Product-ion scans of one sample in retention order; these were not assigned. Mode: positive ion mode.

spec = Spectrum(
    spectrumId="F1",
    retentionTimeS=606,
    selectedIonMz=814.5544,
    data=[(81.032, 123), (87.047, 2346), (117.094, 158), (145.090, 244), (200.127, 591), (203.134, 868), (204.136, 176), (226.956, 126), (229.148, 217), (233.180, 208), (258.173, 169), (261.177, 453), (319.224, 235), (341.204, 179), (359.216, 138), (417.258, 357), (475.290, 116), (533.336, 187), (649.427, 186), (765.499, 149), (785.539, 111), (791.551, 243), (792.048, 108), (812.078, 263), (812.580, 392), (814.555, 10000)]
)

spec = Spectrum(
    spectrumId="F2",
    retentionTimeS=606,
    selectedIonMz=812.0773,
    data=[(81.033, 673), (87.046, 10000), (88.049, 591), (99.082, 540), (117.094, 1770), (145.090, 1791), (157.127, 550), (175.138, 899), (200.128, 2218), (203.134, 2542), (204.136, 424), (229.148, 632), (233.181, 684), (258.168, 311), (261.177, 994), (262.180, 321), (287.190, 314), (319.219, 431), (341.204, 544), (417.255, 598), (475.296, 328), (533.335, 403), (573.374, 314), (649.431, 516), (765.518, 321), (791.551, 660), (792.055, 632), (812.069, 957)]
)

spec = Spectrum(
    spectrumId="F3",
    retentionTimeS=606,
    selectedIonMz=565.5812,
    data=[(90.981, 972), (158.969, 2571), (184.894, 330), (226.957, 3298), (281.303, 2006), (282.286, 8545), (283.290, 2249), (299.315, 3560), (300.324, 626), (309.337, 2101), (310.272, 478), (310.319, 10000), (311.323, 2467), (312.327, 601), (327.344, 2253), (328.349, 667), (429.340, 881), (562.335, 1058), (563.392, 1112), (565.581, 1042)]
)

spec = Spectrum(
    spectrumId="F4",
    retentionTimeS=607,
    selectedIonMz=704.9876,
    data=[(87.046, 615), (99.083, 492), (115.079, 523), (157.128, 1403), (158.970, 763), (177.124, 609), (216.927, 498), (226.955, 2578), (362.941, 781), (704.987, 10000)]
)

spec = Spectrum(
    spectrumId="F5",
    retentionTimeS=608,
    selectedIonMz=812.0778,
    data=[(81.033, 505), (87.046, 10000), (88.051, 508), (99.084, 681), (117.094, 1582), (145.090, 1177), (157.127, 603), (175.139, 792), (200.127, 1212), (203.133, 3123), (226.960, 367), (229.150, 640), (233.180, 910), (258.171, 393), (261.176, 1183), (262.180, 482), (319.216, 947), (341.200, 778), (417.253, 586), (457.286, 365), (475.293, 365), (533.339, 485), (591.392, 416), (707.466, 511), (791.550, 563), (792.046, 425), (792.560, 359), (812.073, 1573)]
)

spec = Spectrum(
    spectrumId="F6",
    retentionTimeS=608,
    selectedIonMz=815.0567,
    data=[(81.034, 121), (87.046, 2212), (88.052, 205), (145.089, 292), (175.141, 132), (200.127, 587), (203.133, 671), (204.136, 150), (229.148, 460), (261.175, 384), (319.216, 135), (341.204, 240), (359.211, 186), (417.254, 287), (475.301, 280), (533.340, 188), (573.381, 132), (649.419, 179), (707.466, 233), (765.521, 133), (766.512, 116), (785.531, 168), (792.049, 130), (812.073, 192), (812.579, 435), (813.072, 140), (815.055, 10000)]
)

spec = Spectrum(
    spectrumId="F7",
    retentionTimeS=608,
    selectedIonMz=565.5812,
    data=[(90.979, 961), (158.968, 2302), (226.958, 2605), (281.304, 1315), (282.287, 10000), (283.289, 2021), (299.314, 1633), (300.319, 576), (309.335, 1653), (310.319, 8896), (311.321, 1873), (327.308, 325), (327.346, 2954), (328.349, 694), (380.254, 302), (429.339, 1168), (562.348, 717), (563.352, 388), (563.390, 850), (565.577, 1497)]
)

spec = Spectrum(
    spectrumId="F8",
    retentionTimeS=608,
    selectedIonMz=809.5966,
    data=[(81.032, 549), (87.046, 10000), (99.083, 917), (117.094, 1379), (145.091, 2507), (157.129, 703), (175.140, 1094), (200.126, 1008), (203.132, 4185), (206.148, 380), (226.956, 703), (229.149, 545), (233.179, 801), (258.172, 350), (261.177, 1241), (341.205, 571), (359.211, 511), (417.253, 1022), (475.302, 598), (533.346, 477), (573.380, 357), (591.395, 500), (631.426, 447), (649.438, 451), (650.441, 353), (707.468, 646), (765.526, 425), (807.543, 485)]
)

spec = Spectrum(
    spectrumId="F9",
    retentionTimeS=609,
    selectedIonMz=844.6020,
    data=[(87.046, 807), (99.082, 345), (117.094, 1122), (157.124, 395), (175.138, 753), (186.126, 402), (244.174, 368), (389.263, 660), (447.306, 358), (448.307, 355), (505.349, 335), (506.351, 352), (563.382, 486), (564.394, 362), (621.433, 837), (666.658, 385), (679.481, 640), (737.527, 496), (795.562, 519), (814.558, 1226), (815.054, 1035), (815.551, 352), (841.595, 1095), (841.931, 884), (842.271, 1035), (842.601, 676), (842.949, 412), (844.602, 10000)]
)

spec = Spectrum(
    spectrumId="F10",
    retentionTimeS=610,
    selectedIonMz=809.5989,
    data=[(81.033, 707), (87.047, 10000), (88.049, 391), (99.083, 791), (117.093, 1676), (118.096, 400), (145.092, 1142), (157.128, 860), (159.141, 405), (175.137, 1177), (200.127, 2072), (203.133, 4583), (204.138, 845), (216.930, 475), (229.148, 539), (233.178, 569), (261.174, 1903), (262.177, 410), (319.222, 1152), (359.206, 420), (417.258, 529), (429.292, 450), (475.299, 989), (533.341, 707), (591.378, 820), (649.424, 499), (708.464, 405), (806.549, 1187)]
)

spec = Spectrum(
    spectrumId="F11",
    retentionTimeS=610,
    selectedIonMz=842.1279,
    data=[(81.034, 4612), (87.046, 5422), (99.082, 4060), (115.078, 3063), (117.092, 7968), (157.108, 6126), (175.139, 10000), (186.131, 3320), (197.117, 3837), (226.957, 9478), (233.181, 6678), (273.197, 4870), (309.289, 3210), (313.203, 5683), (331.219, 3505), (362.931, 2804), (389.265, 5422), (447.303, 4317), (505.350, 8044), (525.871, 3432), (563.388, 4798), (621.436, 4317), (622.444, 3099), (679.480, 4060), (737.518, 5055), (738.525, 2989), (795.562, 3689)]
)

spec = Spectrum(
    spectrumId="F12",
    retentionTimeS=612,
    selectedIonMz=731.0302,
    data=[(59.054, 809), (87.045, 2000), (99.083, 2448), (115.079, 1095), (117.094, 1438), (157.126, 7705), (158.970, 1733), (175.137, 991), (206.147, 1333), (215.168, 1733), (226.957, 1571), (233.183, 1115), (235.166, 733), (371.253, 1086), (487.331, 733), (488.790, 743), (704.994, 886), (710.510, 1276), (711.003, 981), (727.489, 8867), (727.991, 10000), (728.499, 4866), (728.998, 1600), (729.497, 1458)]
)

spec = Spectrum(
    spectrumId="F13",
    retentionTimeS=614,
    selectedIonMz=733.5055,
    data=[(87.047, 585), (90.977, 174), (99.083, 417), (101.102, 198), (117.092, 172), (157.127, 1284), (158.127, 209), (158.968, 290), (177.127, 256), (215.169, 299), (226.956, 886), (689.453, 252), (710.505, 492), (711.008, 381), (731.504, 209), (733.508, 10000)]
)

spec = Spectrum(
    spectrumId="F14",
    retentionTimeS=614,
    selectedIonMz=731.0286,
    data=[(87.047, 1862), (99.080, 816), (115.078, 1130), (157.127, 7773), (158.967, 795), (175.137, 983), (203.135, 900), (215.169, 1224), (216.928, 1004), (226.959, 3965), (273.217, 1151), (371.242, 920), (710.980, 795), (711.503, 806), (727.490, 7310), (727.995, 10000), (728.496, 4968), (728.998, 2301), (729.496, 1088)]
)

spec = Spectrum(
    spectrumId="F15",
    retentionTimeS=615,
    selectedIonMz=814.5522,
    data=[(87.047, 2490), (157.129, 312), (200.125, 568), (203.131, 670), (226.960, 426), (229.147, 383), (261.177, 482), (591.375, 277), (678.611, 319), (812.580, 312), (814.553, 10000)]
)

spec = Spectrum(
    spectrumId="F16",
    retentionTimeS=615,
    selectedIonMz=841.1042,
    data=[(87.046, 10000), (88.051, 732), (99.084, 781), (117.095, 2118), (145.091, 1442), (175.141, 1715), (177.123, 757), (200.125, 3438), (203.134, 5557), (204.136, 878), (216.929, 644), (226.958, 2375), (229.150, 1691), (233.184, 1465), (261.178, 2681), (319.222, 1417), (341.205, 837), (349.264, 692), (409.281, 717), (417.251, 1948), (447.306, 1272), (533.337, 966), (612.427, 692), (661.464, 628), (765.509, 701), (838.608, 926), (841.101, 1771)]
)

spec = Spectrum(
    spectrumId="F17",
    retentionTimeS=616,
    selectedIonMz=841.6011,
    data=[(81.032, 560), (87.046, 10000), (101.099, 834), (117.095, 1947), (145.091, 1665), (157.123, 446), (175.138, 1296), (200.126, 2086), (203.134, 3191), (204.137, 1027), (226.958, 765), (229.147, 613), (233.181, 491), (261.175, 937), (313.211, 523), (319.220, 924), (341.201, 556), (362.941, 491), (409.276, 732), (417.255, 511), (430.920, 597), (475.303, 928), (525.370, 581), (554.387, 462), (649.426, 687), (704.638, 650), (821.076, 920), (841.598, 2098)]
)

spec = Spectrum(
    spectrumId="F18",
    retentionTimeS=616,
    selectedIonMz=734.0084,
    data=[(80.952, 346), (87.047, 325), (90.980, 410), (99.084, 477), (157.126, 2158), (158.969, 608), (216.930, 414), (226.959, 1314), (429.283, 355), (710.507, 410), (734.009, 10000)]
)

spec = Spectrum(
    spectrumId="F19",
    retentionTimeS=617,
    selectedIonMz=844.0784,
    data=[(87.046, 2213), (117.093, 138), (145.090, 287), (157.129, 164), (175.139, 123), (200.127, 508), (203.132, 962), (204.136, 216), (226.955, 175), (229.148, 248), (258.168, 124), (261.176, 471), (319.219, 152), (341.201, 291), (399.244, 164), (417.257, 134), (475.295, 205), (515.333, 136), (533.346, 186), (591.385, 151), (707.484, 136), (821.067, 128), (841.101, 317), (841.600, 737), (841.934, 428), (842.098, 250), (842.269, 409), (844.078, 10000)]
)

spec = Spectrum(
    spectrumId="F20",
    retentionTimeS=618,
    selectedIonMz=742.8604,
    data=[(81.032, 2184), (87.045, 10000), (99.083, 1456), (117.094, 3103), (200.127, 2791), (203.131, 4680), (226.957, 2253), (261.178, 2063), (319.221, 1370), (389.261, 1334), (417.252, 2218), (457.278, 1317), (533.341, 1993), (678.613, 2235), (729.174, 1681), (739.823, 1317), (740.492, 1664)]
)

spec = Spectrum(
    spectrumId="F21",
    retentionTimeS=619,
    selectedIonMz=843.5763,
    data=[(81.033, 168), (87.046, 2250), (99.083, 141), (117.094, 250), (145.090, 213), (157.125, 204), (200.127, 388), (203.133, 820), (216.927, 125), (229.150, 236), (258.169, 144), (261.174, 313), (262.178, 128), (313.208, 131), (319.218, 160), (341.201, 126), (399.242, 127), (417.258, 195), (515.327, 131), (573.374, 122), (649.426, 141), (820.567, 135), (823.545, 148), (824.569, 119), (841.098, 255), (841.600, 626), (841.935, 555), (843.576, 10000)]
)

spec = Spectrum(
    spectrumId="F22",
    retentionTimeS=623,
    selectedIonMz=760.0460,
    data=[(81.072, 1382), (87.047, 1099), (99.083, 848), (115.077, 1078), (117.092, 1329), (157.128, 7144), (215.164, 922), (216.926, 1926), (226.958, 4629), (273.215, 900), (352.907, 932), (371.247, 1508), (727.494, 1571), (740.018, 1047), (756.510, 10000), (757.013, 8647), (757.518, 5308), (758.028, 1654), (758.521, 1194)]
)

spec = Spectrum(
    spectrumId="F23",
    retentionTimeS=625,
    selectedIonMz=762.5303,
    data=[(99.084, 354), (115.078, 267), (157.126, 1471), (206.144, 259), (215.172, 334), (216.928, 523), (218.929, 236), (226.955, 1178), (352.901, 267), (420.898, 233), (727.479, 405), (727.980, 259), (733.510, 264), (744.186, 233), (744.517, 745), (744.841, 250), (760.191, 292), (762.529, 10000)]
)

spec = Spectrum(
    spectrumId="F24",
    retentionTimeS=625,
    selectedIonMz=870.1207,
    data=[(87.046, 10000), (88.049, 895), (101.099, 600), (115.075, 469), (117.094, 1090), (145.090, 1969), (157.125, 721), (175.137, 1500), (200.125, 1279), (203.134, 3259), (226.958, 1422), (229.153, 806), (233.180, 1622), (258.168, 884), (261.173, 1132), (287.191, 800), (341.199, 690), (417.254, 584), (429.292, 500), (447.306, 521), (457.284, 495), (475.300, 716), (505.339, 663), (563.387, 685), (850.097, 548), (850.601, 569), (866.615, 569), (870.113, 1295)]
)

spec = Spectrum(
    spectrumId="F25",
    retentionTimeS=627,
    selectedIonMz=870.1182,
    data=[(81.034, 688), (87.046, 10000), (88.049, 508), (117.093, 1571), (145.090, 1562), (157.126, 990), (158.972, 400), (159.141, 422), (175.137, 969), (200.127, 1455), (203.132, 4727), (204.133, 770), (226.955, 749), (229.147, 1080), (233.179, 1063), (255.160, 784), (258.167, 512), (261.174, 1390), (287.190, 495), (309.285, 650), (319.217, 637), (341.199, 521), (359.209, 590), (417.255, 801), (475.291, 581), (533.334, 629), (649.426, 417), (870.120, 2312)]
)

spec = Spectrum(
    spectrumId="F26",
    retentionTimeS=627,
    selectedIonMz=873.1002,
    data=[(81.032, 110), (87.046, 2442), (88.050, 139), (145.091, 304), (157.125, 137), (200.126, 533), (203.133, 738), (226.959, 297), (229.148, 218), (233.179, 127), (258.166, 127), (261.174, 448), (283.272, 109), (287.195, 121), (313.214, 119), (319.213, 185), (341.198, 197), (345.235, 112), (417.249, 182), (475.296, 146), (591.385, 106), (765.516, 129), (850.111, 218), (870.132, 277), (870.625, 659), (871.115, 296), (873.097, 10000)]
)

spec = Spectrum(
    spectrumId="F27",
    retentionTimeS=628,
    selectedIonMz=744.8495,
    data=[(81.033, 934), (87.047, 3841), (117.093, 780), (145.091, 503), (157.127, 798), (200.130, 934), (203.133, 1297), (216.927, 458), (226.958, 1070), (229.148, 685), (258.171, 413), (261.180, 712), (341.199, 413), (365.233, 431), (371.252, 386), (389.267, 499), (394.247, 472), (399.245, 440), (438.292, 503), (467.320, 662), (475.305, 735), (505.336, 413), (533.339, 485), (684.465, 422), (713.504, 431), (741.515, 621), (741.997, 422), (744.851, 10000)]
)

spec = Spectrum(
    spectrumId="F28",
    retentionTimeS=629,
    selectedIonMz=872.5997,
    data=[(81.033, 342), (87.046, 1689), (117.095, 257), (145.090, 351), (158.967, 108), (175.139, 139), (200.125, 520), (203.133, 883), (204.136, 201), (226.957, 259), (229.150, 323), (258.171, 109), (261.176, 369), (319.221, 221), (359.213, 125), (362.930, 110), (417.258, 185), (475.303, 123), (515.329, 136), (533.343, 168), (591.376, 190), (650.423, 147), (707.483, 116), (823.552, 144), (843.574, 110), (870.121, 325), (870.620, 625), (872.598, 10000)]
)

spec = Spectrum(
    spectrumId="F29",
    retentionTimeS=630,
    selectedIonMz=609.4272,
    data=[(87.049, 341), (90.979, 422), (117.095, 403), (175.138, 367), (200.955, 759), (216.931, 422), (233.185, 337), (282.288, 411), (306.901, 333), (331.220, 329), (389.259, 304), (438.298, 344), (438.805, 444), (447.298, 659), (505.353, 444), (563.398, 396), (588.906, 407), (609.428, 10000)]
)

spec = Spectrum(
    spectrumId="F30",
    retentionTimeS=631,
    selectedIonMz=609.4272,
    data=[(87.045, 531), (117.096, 902), (158.967, 611), (200.959, 699), (313.210, 416), (342.234, 416), (371.247, 411), (371.755, 407), (380.256, 725), (380.754, 354), (389.260, 575), (409.279, 681), (438.301, 655), (438.793, 398), (445.289, 341), (447.300, 699), (505.348, 456), (506.358, 460), (563.383, 504), (609.426, 10000)]
)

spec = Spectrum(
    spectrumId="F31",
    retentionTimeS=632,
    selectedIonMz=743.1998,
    data=[(87.046, 10000), (88.050, 1451), (99.079, 1722), (117.094, 4434), (158.968, 1356), (175.137, 2791), (186.127, 1451), (203.133, 4673), (216.927, 2280), (261.180, 3047), (273.198, 1228), (319.214, 1307), (341.200, 1404), (359.218, 1260), (380.262, 1515), (394.252, 2041), (438.299, 1595), (438.789, 1420), (447.303, 1244), (467.319, 1866), (487.342, 1547), (505.348, 1356), (583.407, 1244), (591.382, 1578), (621.434, 2424), (728.836, 1228), (729.181, 2759), (741.497, 2057)]
)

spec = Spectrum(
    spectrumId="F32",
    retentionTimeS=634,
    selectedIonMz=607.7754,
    data=[(87.048, 3286), (90.978, 3645), (115.078, 3320), (117.095, 5596), (135.004, 2888), (157.110, 3286), (175.136, 4622), (186.128, 3611), (200.959, 5342), (233.181, 3286), (255.166, 3792), (313.210, 7471), (351.230, 3538), (371.244, 3611), (380.253, 4836), (380.756, 2744), (389.257, 10000), (409.285, 4187), (429.294, 4622), (438.297, 3755), (447.305, 9458), (505.345, 7764), (563.382, 3718), (604.433, 8013), (605.358, 3213), (605.413, 7764)]
)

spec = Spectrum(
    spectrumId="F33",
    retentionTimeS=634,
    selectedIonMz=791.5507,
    data=[(87.046, 259), (99.083, 664), (157.125, 1117), (158.130, 309), (158.968, 429), (177.124, 253), (215.168, 511), (216.925, 547), (218.926, 417), (226.957, 931), (295.193, 229), (371.246, 264), (411.281, 267), (429.286, 391), (745.198, 458), (789.055, 376), (791.550, 10000)]
)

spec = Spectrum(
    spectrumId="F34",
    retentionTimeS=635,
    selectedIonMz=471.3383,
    data=[(90.979, 488), (471.341, 10000)]
)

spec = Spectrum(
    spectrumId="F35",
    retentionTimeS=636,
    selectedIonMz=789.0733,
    data=[(87.047, 921), (115.075, 744), (157.127, 5664), (158.128, 772), (158.970, 912), (206.145, 1562), (215.168, 995), (216.927, 865), (226.957, 2781), (243.946, 837), (429.285, 772), (785.531, 7256), (786.033, 10000), (786.534, 3684), (787.028, 1693), (787.540, 1097)]
)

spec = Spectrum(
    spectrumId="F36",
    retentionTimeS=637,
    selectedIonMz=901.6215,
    data=[(81.032, 198), (87.046, 1869), (99.082, 522), (117.093, 730), (145.088, 298), (157.106, 209), (157.126, 298), (175.137, 396), (200.124, 816), (203.133, 1357), (226.957, 432), (229.150, 444), (233.180, 294), (258.163, 438), (261.172, 455), (309.284, 282), (319.217, 234), (341.204, 253), (417.261, 253), (430.917, 204), (475.302, 229), (505.341, 211), (563.387, 349), (679.465, 232), (878.605, 198), (899.137, 663), (899.645, 1000), (901.616, 10000)]
)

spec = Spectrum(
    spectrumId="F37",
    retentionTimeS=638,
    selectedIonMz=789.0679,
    data=[(87.047, 1075), (99.085, 1214), (117.095, 634), (157.125, 3999), (177.123, 912), (226.957, 2939), (243.947, 897), (264.188, 626), (756.521, 1028), (762.534, 588), (785.531, 7935), (786.033, 10000), (786.534, 4456), (787.033, 1531), (787.496, 657), (787.542, 1268)]
)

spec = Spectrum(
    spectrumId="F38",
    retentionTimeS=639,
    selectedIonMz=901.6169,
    data=[(87.046, 2164), (117.094, 405), (145.088, 354), (175.136, 246), (200.126, 569), (203.132, 1232), (204.137, 145), (226.958, 389), (229.147, 330), (255.167, 148), (258.170, 292), (261.176, 474), (309.288, 169), (319.219, 182), (341.202, 334), (359.207, 158), (417.259, 206), (533.346, 189), (563.393, 151), (621.426, 182), (679.474, 171), (737.513, 168), (823.551, 190), (881.602, 186), (899.141, 656), (899.646, 566), (899.968, 195), (901.618, 10000)]
)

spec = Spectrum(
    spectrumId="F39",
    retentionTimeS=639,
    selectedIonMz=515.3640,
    data=[(90.980, 784), (107.968, 547), (158.968, 985), (226.961, 529), (469.324, 699), (515.368, 10000)]
)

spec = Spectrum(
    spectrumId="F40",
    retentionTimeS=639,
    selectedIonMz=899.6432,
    data=[(81.032, 606), (87.046, 10000), (99.085, 1036), (117.094, 2568), (145.090, 1985), (175.137, 1453), (197.123, 591), (200.127, 3547), (203.133, 4927), (216.930, 1197), (226.957, 2394), (229.148, 891), (233.184, 1088), (258.169, 1401), (261.176, 1840), (283.274, 759), (287.195, 796), (309.290, 745), (319.215, 627), (341.199, 861), (359.207, 598), (399.243, 825), (417.261, 891), (420.897, 1058), (447.296, 730), (505.342, 942), (707.479, 985), (899.644, 2292)]
)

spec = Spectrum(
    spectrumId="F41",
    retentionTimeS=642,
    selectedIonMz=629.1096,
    data=[(117.094, 676), (151.078, 432), (157.124, 525), (158.968, 788), (175.136, 610), (186.130, 343), (218.924, 579), (226.953, 1304), (313.204, 641), (380.760, 507), (389.254, 676), (447.303, 516), (467.325, 374), (505.338, 730), (585.404, 365), (616.483, 3435), (617.493, 1033), (618.492, 410), (627.430, 423), (629.109, 10000)]
)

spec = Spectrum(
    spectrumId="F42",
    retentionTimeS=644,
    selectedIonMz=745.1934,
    data=[(87.045, 861), (117.096, 687), (157.129, 757), (158.970, 572), (175.139, 762), (186.131, 612), (215.156, 479), (226.955, 537), (322.209, 508), (351.233, 601), (380.757, 572), (409.272, 514), (438.300, 1190), (438.802, 867), (447.303, 710), (467.314, 687), (467.812, 532), (496.337, 560), (496.840, 1207), (505.336, 583), (525.357, 1080), (554.373, 497), (583.406, 734), (583.916, 635), (679.467, 491), (741.494, 670), (742.511, 745), (745.197, 10000)]
)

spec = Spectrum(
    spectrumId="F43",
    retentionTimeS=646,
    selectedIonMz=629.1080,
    data=[(87.046, 286), (90.979, 386), (117.093, 648), (158.968, 358), (175.135, 444), (215.148, 233), (216.929, 221), (218.923, 497), (226.957, 644), (331.216, 213), (371.252, 538), (380.256, 413), (389.262, 562), (409.274, 290), (438.292, 505), (447.302, 720), (448.311, 284), (467.321, 339), (467.820, 346), (496.333, 429), (505.342, 499), (525.360, 456), (563.388, 824), (616.487, 1087), (617.484, 531), (621.427, 640), (622.432, 227), (629.108, 10000)]
)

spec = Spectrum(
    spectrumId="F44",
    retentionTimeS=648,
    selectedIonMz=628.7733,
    data=[(87.048, 329), (90.978, 163), (117.094, 387), (158.966, 350), (175.137, 315), (218.925, 356), (226.958, 259), (313.206, 197), (351.229, 288), (351.737, 172), (389.261, 592), (409.277, 307), (409.774, 235), (429.293, 202), (438.297, 351), (447.301, 813), (448.311, 215), (467.326, 200), (496.341, 185), (505.348, 529), (525.366, 188), (563.388, 553), (616.484, 595), (617.487, 286), (621.430, 583), (622.433, 167), (625.913, 196), (628.773, 10000)]
)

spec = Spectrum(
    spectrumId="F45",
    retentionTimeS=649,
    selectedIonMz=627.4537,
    data=[(87.046, 2622), (90.979, 1975), (117.092, 1885), (157.108, 3213), (158.968, 4614), (186.128, 3572), (216.927, 4722), (218.921, 2316), (226.956, 10000), (313.205, 2585), (371.245, 1921), (380.256, 1724), (389.257, 2693), (409.274, 2891), (409.777, 2874), (438.299, 2244), (447.302, 7754), (467.325, 2423), (467.816, 2369), (496.336, 1759), (505.341, 7163), (506.344, 2029), (525.358, 2064), (563.386, 5640), (616.484, 4363), (621.428, 5244), (622.430, 2981), (625.408, 3232)]
)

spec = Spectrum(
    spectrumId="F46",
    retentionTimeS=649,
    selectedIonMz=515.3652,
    data=[(90.981, 826), (107.968, 552), (158.969, 889), (226.955, 665), (243.949, 1061), (515.364, 10000)]
)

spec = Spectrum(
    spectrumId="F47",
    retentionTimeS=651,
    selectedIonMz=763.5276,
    data=[(81.030, 602), (87.047, 3356), (90.981, 701), (117.093, 778), (158.970, 1517), (200.129, 1624), (203.135, 976), (216.926, 1991), (218.927, 580), (226.957, 5245), (229.147, 847), (258.173, 732), (261.175, 908), (287.184, 656), (341.198, 892), (352.904, 908), (371.246, 633), (533.335, 701), (568.380, 664), (727.487, 618), (744.177, 984), (744.507, 1022), (744.867, 991), (763.523, 10000)]
)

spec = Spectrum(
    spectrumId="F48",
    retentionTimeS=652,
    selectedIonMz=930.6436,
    data=[(87.046, 2479), (117.094, 277), (145.088, 368), (200.126, 591), (203.133, 988), (204.135, 181), (226.955, 441), (233.179, 213), (255.163, 188), (258.166, 331), (261.176, 410), (319.217, 317), (417.251, 183), (420.897, 218), (475.294, 223), (505.346, 319), (533.347, 246), (563.382, 199), (679.472, 312), (795.559, 206), (823.555, 183), (881.600, 183), (911.654, 249), (928.164, 605), (928.675, 457), (930.643, 10000)]
)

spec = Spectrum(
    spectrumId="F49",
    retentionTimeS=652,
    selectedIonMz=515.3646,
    data=[(90.978, 576), (158.967, 1209), (175.035, 462), (226.955, 1055), (513.353, 519), (515.362, 10000)]
)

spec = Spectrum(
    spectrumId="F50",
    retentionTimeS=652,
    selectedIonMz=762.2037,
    data=[(87.046, 10000), (117.095, 2559), (157.127, 1345), (158.968, 2207), (175.138, 2676), (200.127, 2076), (203.135, 1331), (204.134, 1418), (216.927, 4358), (218.925, 1360), (226.956, 9707), (233.175, 1316), (261.177, 1477), (352.901, 1740), (362.933, 1492), (394.251, 1578), (417.252, 1287), (420.892, 1945), (475.298, 1125), (704.631, 1125), (745.205, 1316), (748.523, 3391), (759.855, 1827)]
)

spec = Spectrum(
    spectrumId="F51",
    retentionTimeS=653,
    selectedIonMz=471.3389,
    data=[(469.318, 580), (471.339, 10000)]
)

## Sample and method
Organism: Mus musculus
Instrument: maXis
Study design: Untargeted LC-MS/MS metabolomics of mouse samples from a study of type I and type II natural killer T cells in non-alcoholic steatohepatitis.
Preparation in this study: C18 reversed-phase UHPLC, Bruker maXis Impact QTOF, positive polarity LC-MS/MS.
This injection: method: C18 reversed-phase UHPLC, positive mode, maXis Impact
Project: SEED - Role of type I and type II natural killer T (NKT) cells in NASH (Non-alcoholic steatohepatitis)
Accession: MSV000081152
